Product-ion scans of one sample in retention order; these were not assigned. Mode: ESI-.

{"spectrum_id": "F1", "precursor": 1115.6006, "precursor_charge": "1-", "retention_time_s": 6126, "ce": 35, "ms2": [[410.3142, 13], [592.1833, 9], [758.7570, 11], [764.9635, 40], [785.9656, 38], [786.5909, 100], [787.5755, 55], [845.8323, 10], [941.2017, 7], [983.4391, 9], [1057.7395, 22], [1058.8574, 12], [1070.6687, 68], [1072.6378, 49], [1074.1565, 31], [1086.9678, 14], [1097.3142, 8], [1098.7284, 12], [1101.6050, 46], [1103.3846, 9]]}

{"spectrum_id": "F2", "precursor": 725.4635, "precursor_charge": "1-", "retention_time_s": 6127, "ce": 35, "ms2": [[267.1870, 5], [311.2916, 5], [392.9698, 2], [410.3833, 3], [413.4286, 10], [431.3980, 14], [453.7441, 2], [461.7012, 2], [470.2700, 3], [519.4266, 2], [561.4792, 4], [579.4490, 100], [592.9608, 6], [613.0114, 4], [627.3727, 3], [640.9597, 8], [662.6799, 5], [664.7671, 5], [665.6758, 5], [666.4234, 6], [678.6540, 4], [680.9819, 8], [688.5482, 5], [689.3575, 4], [705.0672, 4], [706.5248, 10], [707.5368, 22], [708.4929, 4]]}

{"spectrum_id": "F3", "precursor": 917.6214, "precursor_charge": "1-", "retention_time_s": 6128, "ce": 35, "ms2": [[379.0617, 46], [390.2646, 28], [411.0457, 29], [545.4380, 10], [547.6234, 17], [567.5101, 38], [629.7726, 18], [665.1811, 28], [689.8112, 8], [706.5966, 38], [812.0754, 10], [856.0467, 30], [859.6216, 20], [861.4042, 9], [871.5378, 10], [873.5966, 91], [875.5652, 18], [881.8294, 45], [885.6066, 50], [889.5679, 22], [899.1129, 100], [899.9560, 17], [903.7276, 49]]}

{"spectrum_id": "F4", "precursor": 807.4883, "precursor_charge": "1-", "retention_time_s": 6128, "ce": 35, "ms2": [[277.2509, 12], [311.1900, 18], [489.7586, 12], [529.0425, 9], [545.4706, 10], [571.3040, 16], [591.6671, 14], [621.6402, 10], [649.9142, 20], [652.5934, 11], [681.4578, 11], [699.8386, 21], [703.5692, 20], [716.8387, 30], [717.6002, 17], [720.8708, 10], [722.8322, 14], [739.4316, 13], [745.6172, 24], [747.5795, 49], [760.4918, 27], [761.2591, 100], [762.3173, 32], [763.7041, 40], [770.9085, 9], [788.1072, 17], [788.9110, 74], [789.7340, 89]]}

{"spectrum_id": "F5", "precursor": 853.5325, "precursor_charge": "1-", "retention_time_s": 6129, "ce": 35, "ms2": [[379.2415, 34], [481.3284, 49], [525.7107, 32], [535.5828, 16], [567.6743, 20], [577.2654, 30], [594.1489, 85], [654.8251, 24], [662.8549, 28], [679.6176, 19], [688.8563, 20], [693.5759, 15], [705.0728, 36], [735.4011, 23], [747.1660, 16], [765.6707, 27], [772.8859, 21], [788.0139, 41], [792.2815, 38], [793.1850, 17], [807.4839, 41], [809.0269, 16], [809.6740, 39], [817.6513, 19], [834.4767, 32], [835.6774, 100], [843.1534, 15], [849.3996, 14]]}

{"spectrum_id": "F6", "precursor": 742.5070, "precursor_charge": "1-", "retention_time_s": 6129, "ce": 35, "ms2": [[277.3374, 1], [410.6641, 2], [412.2169, 100], [413.4081, 1], [505.2699, 8], [506.3747, 3], [724.4565, 13]]}

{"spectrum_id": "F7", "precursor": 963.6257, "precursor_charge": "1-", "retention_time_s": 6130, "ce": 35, "ms2": [[439.4327, 30], [577.4117, 10], [639.6868, 21], [666.5081, 7], [706.4576, 19], [710.8589, 22], [721.3441, 8], [763.7527, 31], [791.4390, 24], [817.1829, 13], [843.9227, 7], [889.6861, 8], [901.4376, 13], [903.3375, 13], [918.1749, 28], [943.1078, 16], [945.6479, 100], [946.9254, 15]]}

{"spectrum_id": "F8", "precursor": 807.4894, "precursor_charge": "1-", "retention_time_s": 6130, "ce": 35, "ms2": [[295.3144, 9], [513.1014, 15], [517.2990, 8], [523.5884, 13], [606.6465, 8], [621.3372, 8], [645.2659, 10], [663.4966, 13], [717.9793, 10], [719.3785, 27], [727.1567, 15], [732.6918, 14], [733.6931, 7], [742.8605, 14], [744.5129, 15], [746.0914, 16], [746.7902, 27], [747.7221, 14], [748.7582, 9], [749.7032, 9], [760.4977, 52], [761.3017, 70], [762.6236, 18], [771.1542, 14], [771.8405, 12], [787.0380, 11], [788.6818, 41], [789.7466, 100]]}

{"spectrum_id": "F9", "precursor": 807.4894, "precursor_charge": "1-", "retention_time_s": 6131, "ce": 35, "ms2": [[311.3653, 4], [466.2436, 4], [478.3874, 8], [576.7065, 4], [577.7669, 11], [622.9191, 5], [651.3985, 4], [677.7736, 5], [685.7227, 5], [703.7253, 7], [704.8889, 4], [713.9007, 4], [719.4075, 6], [720.9169, 5], [731.5674, 11], [742.0876, 5], [744.9371, 6], [745.7906, 9], [747.7454, 4], [748.7520, 12], [762.2896, 23], [763.9298, 22], [764.8148, 11], [772.1817, 5], [773.6955, 4], [777.4607, 17], [789.7508, 100], [790.6431, 34]]}

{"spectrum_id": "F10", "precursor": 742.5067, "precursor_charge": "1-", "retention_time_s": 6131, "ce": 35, "ms2": [[394.3181, 1], [412.2737, 100], [489.3363, 1], [505.2905, 4], [506.3411, 5], [723.8727, 2], [724.5402, 10]]}

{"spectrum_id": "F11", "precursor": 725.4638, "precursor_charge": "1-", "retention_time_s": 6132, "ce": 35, "ms2": [[267.2746, 4], [285.2642, 9], [311.2877, 4], [314.2930, 2], [314.9276, 2], [345.4133, 2], [413.3164, 14], [431.3561, 20], [432.2134, 6], [487.3593, 4], [512.7684, 2], [579.4185, 100], [580.4778, 35], [624.7643, 2], [640.0609, 2], [641.3660, 3], [642.0359, 2], [666.0974, 6], [667.3706, 2], [672.0710, 3], [681.5139, 7], [682.4687, 6], [690.2955, 2], [691.3730, 4], [707.5746, 31], [708.6486, 17], [711.2487, 4], [711.9081, 5]]}

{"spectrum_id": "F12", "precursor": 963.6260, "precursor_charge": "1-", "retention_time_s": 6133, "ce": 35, "ms2": [[414.9734, 23], [446.4490, 57], [494.1052, 36], [590.4471, 59], [621.6116, 53], [629.4400, 31], [665.6198, 33], [686.0450, 38], [705.9020, 91], [711.4267, 24], [723.9157, 27], [827.5285, 85], [860.5931, 49], [865.2684, 100], [901.7153, 20], [902.4402, 36], [907.7226, 22], [920.0169, 82], [934.4748, 25], [944.1573, 22]]}

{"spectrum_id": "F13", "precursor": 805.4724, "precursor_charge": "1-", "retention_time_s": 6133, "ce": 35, "ms2": [[277.2769, 2], [474.2847, 2], [475.1912, 2], [483.3557, 2], [571.3642, 3], [620.6016, 2], [632.5817, 2], [653.9001, 2], [677.6794, 2], [690.7433, 3], [712.0110, 2], [713.6261, 2], [730.5351, 4], [742.6832, 5], [743.7801, 3], [745.9089, 3], [747.5628, 2], [758.4782, 19], [759.4370, 100], [760.7801, 14], [761.7564, 2], [771.5138, 4], [774.9539, 3], [777.1252, 5], [784.9575, 3], [785.9986, 2], [786.7165, 3], [787.6346, 13]]}

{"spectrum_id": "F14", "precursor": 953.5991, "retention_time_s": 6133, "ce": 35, "ms2": [[635.1547, 1], [661.2842, 2], [694.5098, 4], [699.6153, 89], [806.2742, 1], [851.1270, 2], [917.8252, 2], [937.8434, 100]]}

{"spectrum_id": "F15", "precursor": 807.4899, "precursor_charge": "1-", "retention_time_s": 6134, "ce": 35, "ms2": [[278.3414, 20], [469.1906, 16], [478.5423, 38], [497.5451, 16], [513.0541, 21], [535.6968, 19], [538.1446, 15], [546.3849, 17], [552.1012, 17], [561.4169, 17], [564.7332, 17], [621.6982, 33], [653.8111, 16], [703.7037, 19], [705.8254, 26], [717.6329, 29], [731.5666, 13], [735.1193, 15], [740.7025, 16], [745.7959, 31], [747.8780, 50], [748.7835, 36], [749.7109, 17], [762.0668, 42], [773.6082, 20], [789.8344, 100], [790.6857, 93], [794.3268, 17]]}

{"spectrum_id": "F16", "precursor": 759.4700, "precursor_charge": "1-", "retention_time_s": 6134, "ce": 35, "ms2": [[247.1799, 2], [249.2622, 17], [253.1958, 2], [273.1805, 3], [291.2228, 100], [413.2549, 4], [427.3760, 1], [485.0491, 1], [509.2577, 20], [523.5399, 1], [526.7545, 4], [527.3596, 22], [663.1819, 2], [674.7449, 2], [704.6341, 2], [712.5201, 10], [713.4848, 8], [714.6666, 3], [715.6150, 2], [741.0948, 1]]}

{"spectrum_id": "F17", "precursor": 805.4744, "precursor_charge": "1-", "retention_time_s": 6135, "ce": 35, "ms2": [[393.0759, 2], [474.3786, 3], [489.7195, 2], [497.3044, 2], [512.8083, 2], [526.3645, 2], [554.2433, 3], [601.7783, 3], [607.5973, 4], [657.1019, 2], [659.5744, 3], [710.7835, 2], [717.0601, 2], [724.3429, 3], [730.7110, 2], [742.9079, 7], [743.7371, 6], [745.3989, 7], [747.7771, 7], [758.9105, 32], [759.5978, 100], [760.7688, 7], [761.8006, 6], [763.1813, 2], [768.9933, 2], [776.9758, 8], [786.5474, 6], [787.6895, 25]]}

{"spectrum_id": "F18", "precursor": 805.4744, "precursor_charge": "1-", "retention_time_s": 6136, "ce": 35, "ms2": [[508.0768, 4], [533.8726, 4], [537.3730, 3], [587.1342, 3], [591.6440, 3], [594.9754, 3], [606.7715, 6], [689.6817, 3], [692.7851, 3], [707.6310, 3], [717.5114, 5], [741.6937, 4], [743.5934, 18], [744.5676, 5], [745.6790, 18], [746.5849, 14], [747.8375, 10], [748.6356, 7], [754.9384, 3], [760.4139, 100], [761.8518, 15], [762.7288, 9], [766.3875, 4], [769.5997, 3], [776.9142, 3], [786.8973, 10], [787.6800, 40], [788.6445, 33]]}

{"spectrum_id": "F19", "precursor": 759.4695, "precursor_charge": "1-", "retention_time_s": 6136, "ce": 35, "ms2": [[247.2465, 2], [249.2832, 15], [253.0394, 2], [273.3052, 4], [291.2351, 100], [413.4562, 4], [427.3781, 2], [485.1755, 1], [505.3576, 1], [509.3445, 24], [523.4758, 3], [526.6995, 2], [527.3464, 26], [663.2422, 1], [712.5311, 9], [713.5770, 5], [714.8602, 2]]}

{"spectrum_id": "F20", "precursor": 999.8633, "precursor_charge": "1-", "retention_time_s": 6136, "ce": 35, "ms2": [[721.4366, 8], [744.7781, 5], [866.7982, 7], [880.5452, 4], [935.0797, 9], [955.5554, 5], [956.4911, 3], [975.1365, 12], [980.7053, 2], [981.9045, 26], [982.6429, 100], [983.5787, 75], [998.0049, 4]]}

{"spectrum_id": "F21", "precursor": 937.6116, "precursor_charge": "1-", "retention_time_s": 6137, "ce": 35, "ms2": [[387.4707, 2], [625.6125, 3], [683.5602, 84], [684.3451, 3], [685.6179, 16], [699.6401, 11], [853.8100, 2], [909.9040, 4], [921.7525, 100], [922.7137, 4], [935.6242, 4]]}

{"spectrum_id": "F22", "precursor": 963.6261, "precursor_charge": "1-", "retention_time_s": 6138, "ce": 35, "ms2": [[433.2589, 28], [479.3588, 46], [509.6032, 54], [536.5450, 43], [579.7328, 29], [633.5609, 43], [634.5515, 46], [636.0858, 68], [641.7647, 38], [657.4380, 28], [661.6487, 84], [688.2879, 40], [703.7239, 28], [714.3376, 34], [728.9954, 34], [791.6426, 32], [877.3680, 70], [880.4613, 50], [888.9070, 27], [905.8113, 55], [908.6841, 29], [917.8860, 100], [918.5461, 97], [920.8246, 33], [937.8662, 63], [943.8154, 37], [945.7215, 99], [947.0491, 39]]}

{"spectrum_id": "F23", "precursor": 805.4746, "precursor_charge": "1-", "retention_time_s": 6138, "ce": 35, "ms2": [[283.2609, 2], [354.3236, 2], [425.1857, 4], [536.3236, 2], [629.8775, 3], [635.7108, 2], [673.6581, 4], [693.7183, 6], [698.4328, 4], [699.9517, 2], [704.2073, 2], [713.8030, 3], [718.6741, 4], [731.7236, 9], [745.8619, 8], [746.7984, 9], [747.6924, 11], [748.8609, 8], [758.1911, 3], [760.1936, 100], [761.0283, 6], [761.8618, 14], [762.6682, 6], [770.8834, 2], [778.9136, 2], [786.1657, 4], [787.7464, 30], [788.8340, 10]]}

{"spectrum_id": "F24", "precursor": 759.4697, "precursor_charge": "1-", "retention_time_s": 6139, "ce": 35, "ms2": [[249.2915, 16], [250.3152, 5], [253.0887, 3], [273.2659, 2], [274.2672, 2], [291.2216, 100], [292.2391, 34], [351.2942, 1], [413.3214, 4], [414.3019, 3], [485.2238, 3], [486.2231, 1], [507.3488, 3], [509.2368, 22], [510.3024, 13], [523.5781, 4], [524.5654, 3], [527.2466, 22], [528.3506, 16], [599.6808, 1], [663.4664, 1], [713.5169, 2], [714.5419, 2], [715.6954, 1], [741.6565, 2], [742.7253, 3], [743.7256, 2], [745.5378, 3]]}

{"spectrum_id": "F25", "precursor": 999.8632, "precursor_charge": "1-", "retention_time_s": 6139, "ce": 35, "ms2": [[615.1669, 9], [649.1432, 2], [668.5433, 7], [670.4183, 4], [692.7235, 10], [728.6392, 9], [729.5934, 4], [742.0560, 5], [744.3183, 7], [755.9059, 2], [807.2643, 3], [940.9402, 5], [957.0197, 3], [982.3784, 100], [983.4265, 46], [995.9858, 8]]}

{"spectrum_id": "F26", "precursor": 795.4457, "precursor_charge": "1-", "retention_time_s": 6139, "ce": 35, "ms2": [[291.3069, 6], [509.2916, 4], [527.3287, 3], [608.6257, 1], [690.8935, 1], [730.9572, 67], [734.7148, 2], [748.4366, 6], [749.5106, 7], [750.8010, 2], [759.3191, 100], [774.8630, 2], [776.6130, 5], [777.5976, 5]]}

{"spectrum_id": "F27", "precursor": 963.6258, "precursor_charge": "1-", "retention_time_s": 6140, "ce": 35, "ms2": [[477.7441, 19], [561.2667, 19], [580.8756, 18], [645.7139, 12], [661.9644, 21], [702.6091, 36], [710.6290, 12], [753.1289, 35], [762.4876, 25], [764.1976, 14], [776.8071, 41], [777.8995, 15], [804.7374, 13], [857.7913, 16], [865.8901, 10], [872.1105, 11], [879.2357, 11], [890.3463, 14], [904.8259, 46], [918.3923, 97], [921.4839, 16], [934.9140, 16], [942.6982, 11], [943.9963, 12], [945.2754, 13], [945.9949, 11], [946.7629, 100], [949.9468, 35]]}

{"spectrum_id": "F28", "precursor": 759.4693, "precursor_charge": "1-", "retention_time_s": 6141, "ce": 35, "ms2": [[247.2278, 1], [249.2464, 13], [250.2778, 5], [253.2339, 2], [273.2119, 2], [274.3431, 2], [291.2601, 100], [292.3008, 43], [413.2514, 2], [414.2810, 2], [427.2828, 1], [486.2480, 1], [507.3252, 4], [509.2528, 24], [510.2714, 16], [523.4877, 3], [524.4427, 3], [527.1613, 20], [528.2197, 16], [713.6274, 4], [714.4965, 4], [715.6850, 2], [716.7145, 2], [741.6784, 2], [742.9299, 2], [743.6800, 2], [745.5790, 4], [759.4792, 3]]}

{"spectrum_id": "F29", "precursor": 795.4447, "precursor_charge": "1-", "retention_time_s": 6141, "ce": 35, "ms2": [[291.2421, 8], [509.2753, 2], [527.2424, 5], [549.8019, 1], [593.6201, 1], [678.5688, 1], [730.9184, 76], [732.9266, 2], [734.4682, 1], [735.7619, 1], [748.5435, 10], [749.4485, 6], [751.2701, 1], [759.2238, 100], [776.7181, 3], [777.7585, 3]]}

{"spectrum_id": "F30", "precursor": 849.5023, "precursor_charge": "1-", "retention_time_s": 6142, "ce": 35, "ms2": [[289.3241, 5], [507.3907, 4], [525.2207, 3], [599.5471, 2], [615.5247, 2], [684.7562, 3], [685.5482, 6], [701.6802, 6], [702.4018, 63], [703.4738, 100], [704.2731, 2], [744.7654, 4], [774.9755, 3], [785.2141, 4], [786.4062, 3], [787.8625, 3], [789.7781, 6], [801.8143, 3], [803.3145, 11], [804.7393, 5], [805.7982, 2], [813.6496, 4], [819.9026, 2], [821.0811, 2], [828.9402, 2], [830.5891, 9], [831.4254, 20], [833.4971, 3]]}

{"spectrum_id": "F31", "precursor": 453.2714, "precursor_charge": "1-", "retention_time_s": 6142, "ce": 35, "ms2": [[365.3315, 1], [391.4201, 19], [395.4590, 4], [407.3321, 100], [409.1029, 6], [409.7456, 2], [425.3729, 1], [435.3534, 36]]}

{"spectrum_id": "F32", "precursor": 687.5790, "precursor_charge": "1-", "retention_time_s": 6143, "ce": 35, "ms2": [[405.2291, 2], [423.3886, 1], [587.4804, 2], [611.5305, 1], [625.6115, 4], [627.6866, 1], [641.7040, 100], [643.8811, 2], [646.0203, 1], [649.6193, 1], [651.2501, 3], [666.9528, 3], [669.5641, 2], [671.5485, 1]]}

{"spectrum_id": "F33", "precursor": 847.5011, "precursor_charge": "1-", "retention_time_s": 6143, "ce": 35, "ms2": [[555.4509, 1], [683.5213, 7], [701.5198, 100], [802.7668, 1], [829.3267, 3]]}

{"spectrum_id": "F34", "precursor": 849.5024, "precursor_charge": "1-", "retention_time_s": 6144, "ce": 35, "ms2": [[277.1871, 4], [289.2438, 7], [423.7899, 5], [491.5216, 2], [507.1782, 2], [579.3480, 3], [685.4812, 5], [702.3869, 55], [703.4433, 100], [704.0510, 4], [757.4327, 3], [759.3101, 3], [761.1772, 2], [774.8229, 2], [775.6609, 2], [785.3480, 6], [787.6395, 2], [788.7839, 3], [789.6882, 8], [803.1951, 18], [804.1194, 3], [805.5562, 4], [813.6079, 5], [821.7191, 2], [830.7644, 11], [831.7619, 15], [832.7560, 3], [833.6520, 2]]}

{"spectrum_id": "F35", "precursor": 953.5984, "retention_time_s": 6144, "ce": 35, "ms2": [[378.9420, 2], [397.1505, 1], [486.9233, 1], [543.5111, 1], [674.1884, 2], [699.6268, 71], [700.9592, 1], [917.4115, 2], [937.8523, 100], [938.4841, 1]]}

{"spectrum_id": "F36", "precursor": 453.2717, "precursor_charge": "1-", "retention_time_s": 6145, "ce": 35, "ms2": [[297.2919, 1], [351.3199, 3], [377.4220, 1], [379.4536, 2], [389.4770, 1], [390.8400, 2], [393.4747, 4], [395.4730, 4], [407.3803, 100], [408.4143, 2], [409.4697, 11], [417.4487, 2], [434.8814, 12], [435.4982, 28]]}

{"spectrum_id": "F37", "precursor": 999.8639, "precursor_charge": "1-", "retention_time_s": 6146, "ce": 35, "ms2": [[448.4927, 5], [555.1115, 7], [557.2585, 6], [559.0198, 3], [728.1097, 6], [729.1857, 3], [912.7373, 3], [941.7073, 4], [957.9923, 7], [981.5308, 48], [982.5782, 100], [997.7788, 4]]}

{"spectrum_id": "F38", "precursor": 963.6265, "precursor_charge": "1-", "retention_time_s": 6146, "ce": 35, "ms2": [[410.2901, 10], [549.8438, 28], [579.4063, 26], [609.8382, 22], [625.9870, 13], [669.4326, 25], [683.3899, 61], [699.7676, 35], [711.5934, 100], [712.4985, 30], [713.4922, 17], [759.7734, 14], [761.4778, 19], [840.7451, 15], [852.9938, 18], [859.9764, 25], [877.8459, 14], [883.3956, 15], [891.6048, 26], [902.2863, 14], [903.9689, 35], [907.8010, 37], [930.6304, 11], [931.6974, 14], [938.1226, 17], [945.0615, 25], [947.3292, 40], [949.9351, 49]]}

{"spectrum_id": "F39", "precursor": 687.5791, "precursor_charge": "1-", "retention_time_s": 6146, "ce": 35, "ms2": [[280.7482, 3], [465.3047, 1], [625.6750, 1], [640.3633, 1], [641.5986, 100], [643.4567, 2], [666.8401, 2], [669.4135, 4]]}

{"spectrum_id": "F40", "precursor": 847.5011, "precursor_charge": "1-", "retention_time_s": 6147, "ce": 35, "ms2": [[555.4104, 1], [683.3839, 7], [701.4466, 100], [829.5515, 3]]}

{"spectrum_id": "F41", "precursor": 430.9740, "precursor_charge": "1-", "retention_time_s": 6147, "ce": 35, "ms2": [[143.8518, 8], [144.9872, 3], [145.9971, 3], [158.8988, 3], [159.9206, 4], [160.9809, 2], [161.9581, 12], [162.9581, 3], [169.0296, 42], [175.9932, 4], [176.9720, 3], [177.8987, 4], [178.8119, 2], [231.0005, 8], [269.1477, 3], [281.0635, 27], [371.3921, 4], [386.4095, 3], [388.8385, 2], [394.4310, 11], [397.2703, 8], [400.2686, 3], [401.3791, 3], [412.2701, 100], [413.3474, 23], [414.4254, 7], [415.2983, 19], [416.3379, 7]]}

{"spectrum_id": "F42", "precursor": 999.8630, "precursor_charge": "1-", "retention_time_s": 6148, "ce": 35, "ms2": [[664.8021, 4], [761.7717, 13], [855.8118, 8], [897.4211, 5], [963.8556, 8], [966.2905, 5], [971.2678, 10], [981.6047, 100], [982.4819, 68]]}

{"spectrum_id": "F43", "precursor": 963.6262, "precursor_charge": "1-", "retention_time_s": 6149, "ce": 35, "ms2": [[323.3081, 15], [463.6888, 15], [477.6901, 20], [495.6970, 19], [523.1559, 19], [547.1334, 15], [549.2241, 15], [649.6658, 24], [658.9595, 24], [663.7809, 44], [683.3928, 54], [690.4362, 15], [711.7319, 25], [727.6935, 10], [733.0324, 25], [741.7299, 14], [752.5477, 17], [762.6196, 18], [815.7460, 28], [841.6420, 15], [844.0285, 10], [920.8491, 10], [927.1794, 16], [929.3298, 28], [946.6719, 27], [947.3506, 15], [948.0580, 68], [950.0013, 100]]}

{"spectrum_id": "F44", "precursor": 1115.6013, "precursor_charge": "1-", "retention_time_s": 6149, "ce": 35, "ms2": [[409.4499, 18], [452.4864, 100], [487.5366, 33], [527.6951, 14], [619.2149, 26], [633.6257, 16], [660.5462, 14], [661.5764, 27], [701.0432, 18], [788.6600, 66], [790.6362, 29], [801.6414, 46], [844.7257, 15], [944.6050, 24], [945.7059, 9], [967.4495, 36], [969.5315, 21], [1017.9802, 28], [1038.7849, 20], [1055.2524, 18], [1070.6835, 32], [1073.9333, 44], [1075.3270, 26], [1096.7754, 94], [1098.4431, 22], [1100.2434, 56]]}

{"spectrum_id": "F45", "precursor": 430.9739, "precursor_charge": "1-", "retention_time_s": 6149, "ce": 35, "ms2": [[143.9407, 3], [144.8244, 4], [145.9111, 2], [158.9238, 4], [160.0797, 5], [160.9545, 6], [161.8951, 3], [162.9360, 6], [164.0675, 2], [169.0609, 24], [176.0482, 3], [177.0157, 8], [177.9533, 4], [230.9887, 4], [279.2396, 2], [281.0403, 30], [283.3113, 3], [386.3868, 4], [387.3689, 2], [392.1495, 7], [394.3580, 11], [395.3245, 4], [397.2060, 5], [410.2683, 3], [412.2693, 100], [413.3367, 28], [415.2686, 13], [416.2505, 4]]}

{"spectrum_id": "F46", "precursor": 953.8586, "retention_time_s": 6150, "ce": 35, "ms2": [[635.1359, 2], [699.6555, 78], [937.8495, 100]]}

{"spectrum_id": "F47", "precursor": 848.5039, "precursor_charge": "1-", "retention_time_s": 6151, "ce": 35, "ms2": [[555.4716, 1], [556.4856, 2], [683.4921, 3], [684.5689, 5], [701.4658, 45], [702.4818, 100], [785.7584, 2], [803.6335, 1], [829.7197, 3], [830.4658, 2]]}

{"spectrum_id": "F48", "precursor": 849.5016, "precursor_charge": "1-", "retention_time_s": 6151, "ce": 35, "ms2": [[271.3342, 7], [277.1932, 7], [289.3116, 19], [307.3097, 10], [308.2546, 10], [633.7155, 12], [644.3382, 7], [685.5768, 7], [686.7194, 8], [701.7664, 6], [702.7894, 38], [703.6321, 68], [704.6031, 100], [706.0102, 10], [746.9318, 7], [747.7333, 7], [759.6700, 7], [771.5693, 11], [777.0417, 6], [786.0604, 19], [787.9846, 7], [803.1765, 11], [804.3117, 38], [806.1590, 12], [814.8943, 8], [820.8912, 10], [831.5601, 35], [832.6426, 27]]}

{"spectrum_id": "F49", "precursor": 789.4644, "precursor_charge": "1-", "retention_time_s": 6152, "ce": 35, "ms2": [[226.9650, 10], [531.1495, 4], [532.3617, 3], [533.3170, 32], [534.4186, 2], [537.3427, 10], [538.6984, 20], [539.3443, 100], [540.4321, 8], [551.3574, 1], [557.5813, 2], [636.5682, 1], [704.9046, 2], [717.9024, 1], [724.8990, 2], [727.7114, 3], [728.8969, 2], [729.6365, 2], [731.6437, 2], [732.7435, 2], [744.5431, 2], [745.6832, 4], [753.8539, 1], [769.1396, 2], [771.6033, 11], [773.6459, 1], [774.8696, 1], [775.6578, 2]]}

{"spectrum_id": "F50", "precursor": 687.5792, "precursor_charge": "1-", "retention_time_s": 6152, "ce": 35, "ms2": [[281.3325, 2], [368.1449, 2], [377.2521, 1], [391.4151, 1], [425.3847, 2], [445.5197, 2], [457.5451, 2], [566.6974, 1], [568.6625, 2], [582.5323, 4], [605.1474, 4], [625.0313, 2], [625.9738, 1], [627.7986, 5], [628.7615, 4], [642.0638, 46], [642.7302, 100], [643.5411, 7], [644.7012, 8], [650.6085, 1], [652.7040, 3], [653.9300, 3], [668.9956, 2], [670.3156, 10], [671.3823, 7], [682.7470, 1]]}

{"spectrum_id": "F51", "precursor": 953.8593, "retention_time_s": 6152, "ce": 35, "ms2": [[699.6458, 70], [934.5987, 1], [937.7949, 100], [938.6002, 3]]}

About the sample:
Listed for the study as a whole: Petroselinum crispum, blank sample
Acquired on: LTQ-FT (Thermo Fisher Scientific)
Run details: organism: Petroselinum crispum; cultivar: Paramount; tissue: shoot; treatment: greenhouse grown, 34S labeled
Data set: LC-MS analysis of parsley
Accession: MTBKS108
